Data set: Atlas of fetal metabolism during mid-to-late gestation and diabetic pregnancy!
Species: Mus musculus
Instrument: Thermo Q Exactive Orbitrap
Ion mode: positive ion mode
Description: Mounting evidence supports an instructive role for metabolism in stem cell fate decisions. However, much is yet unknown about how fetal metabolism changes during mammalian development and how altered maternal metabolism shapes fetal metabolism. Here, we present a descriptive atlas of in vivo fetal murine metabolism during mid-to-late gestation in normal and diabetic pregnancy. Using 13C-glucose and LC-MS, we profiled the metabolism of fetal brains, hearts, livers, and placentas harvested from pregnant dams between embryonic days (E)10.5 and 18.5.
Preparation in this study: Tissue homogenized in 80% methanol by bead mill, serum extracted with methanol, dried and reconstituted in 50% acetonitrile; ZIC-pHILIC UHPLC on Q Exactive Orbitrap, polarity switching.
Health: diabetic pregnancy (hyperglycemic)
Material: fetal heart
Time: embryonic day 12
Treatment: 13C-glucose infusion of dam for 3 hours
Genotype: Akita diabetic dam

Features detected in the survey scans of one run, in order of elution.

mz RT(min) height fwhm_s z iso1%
193.1435 0.47 4.2e3 31 - -
234.1853 0.47 4.0e3 14 - -
201.1852 0.47 4.0e3 51 - -
213.0944 0.58 3.0e4 55 - -
478.0285 0.58 4.9e3 58 - -
356.0058 0.58 4.6e3 38 - -
204.0867 0.58 4.5e3 17 - -
298.2739 0.58 4.0e3 34 - -
208.9346 0.58 3.7e3 17 - -
154.9903 0.69 7.7e3 58 - -
130.0500 0.69 4.9e3 48 - -
331.1735 0.69 4.3e3 24 - -
268.1542 0.69 3.5e3 28 - -
212.1219 0.75 8.7e3 37 - -
89.0796 0.75 4.9e3 28 - -
234.0676 0.75 4.7e3 27 - -
220.1330 0.75 4.2e3 38 - -
174.1490 0.75 3.8e3 34 - -
212.0614 0.81 5.0e4 75 - -
104.0594 0.81 5.4e3 65 - -
383.2041 0.81 5.3e3 44 - -
393.2861 0.81 4.5e3 62 - -
79.0142 0.81 4.3e3 51 - -
214.9836 0.81 4.3e3 34 - -
215.1389 0.81 4.2e3 41 - -
212.0581 0.86 3.1e4 31 - -
234.1173 0.86 6.1e3 34 - -
79.0297 0.86 5.1e3 58 - -
239.1288 0.86 4.7e3 35 - -
104.0827 0.86 4.6e3 58 - -
212.1304 0.93 5.0e4 41 - -
184.9661 0.93 4.2e3 27 - -
209.1538 0.93 3.7e3 24 - -
243.1374 0.98 5.4e3 55 - -
78.9563 0.98 4.7e3 48 - -
171.1206 1.04 6.9e3 17 - -
270.1810 1.04 5.0e3 27 - -
292.0355 1.04 4.6e3 34 - -
399.2123 1.04 4.1e3 34 - -
143.0703 1.04 3.8e3 24 - -
156.0768 1.10 5.3e3 48 - -
123.0847 1.10 4.6e3 51 - -
452.3942 1.10 4.2e3 48 - -
212.1752 1.15 4.0e4 27 - -
104.0993 1.15 4.7e3 17 - -
227.1638 1.15 3.9e3 27 - -
258.2427 1.21 5.1e3 17 - -
150.0914 1.21 4.3e3 27 - -
232.1544 1.91 2.7e5 20 - -
204.1232 1.96 2.7e5 78 - -
173.1174 1.96 2.7e5 17 - -
167.1066 1.96 2.3e5 14 - -
480.4212 2.01 2.8e5 18 - -
302.2456 2.05 2.6e5 29 - -
217.1548 2.05 1.6e5 21 - -
304.2231 2.05 1.6e5 15 - -
377.3457 2.05 1.3e5 70 - -
316.1755 2.10 1.8e5 55 - -
304.2116 2.10 1.2e5 52 - -
200.1525 2.15 1.8e5 15 - -
293.2092 2.15 1.5e5 18 - -
174.0552 2.20 2.7e5 24 - -
342.3114 2.20 2.6e5 82 - -
282.2436 2.20 2.2e5 33 - -
171.1208 2.20 2.2e5 55 - -
162.1126 2.20 2.1e5 52 - -
100.0762 2.20 1.4e5 24 - -
333.3347 2.20 9.5e4 30 - -
156.1021 2.25 2.5e5 55 - -
143.0816 2.25 8.5e4 27 - -
172.0970 2.30 1.8e5 55 - -
192.0690 2.30 1.2e5 46 - -
132.1021 2.30 8.3e4 34 - -
296.0988 2.30 7.9e4 37 - -
905.5948 2.30 7.7e4 27 - -
120.0560 2.35 2.6e5 21 - -
200.1528 2.35 9.7e4 28 - -
131.0704 2.35 7.4e4 40 - -
305.2644 2.40 1.2e5 42 - -
282.3182 2.40 9.8e4 43 - -
640.5872 2.40 9.3e4 25 - -
192.1907 2.45 1.5e5 18 - -
280.2159 2.45 1.1e5 21 - -
202.1493 2.45 1.0e5 31 - -
146.0601 2.45 6.6e4 34 - -
282.3242 2.50 1.9e5 37 - -
353.2664 2.50 1.0e5 59 - -
283.3376 2.50 1.0e5 31 - -
280.3181 2.50 9.7e4 31 - -
382.3009 2.50 7.8e4 61 - -
304.2999 2.55 2.2e5 43 - -
159.1129 2.55 1.0e5 52 - -
157.0861 2.55 6.0e4 62 - -
167.0929 2.55 4.7e4 22 - -
210.1338 2.61 1.2e5 37 - -
234.1338 2.61 1.2e5 64 - -
229.1549 2.61 9.5e4 58 - -
343.3147 2.61 5.5e4 19 - -
193.1074 2.61 5.3e4 34 - -
112.0761 2.61 4.6e4 25 - -
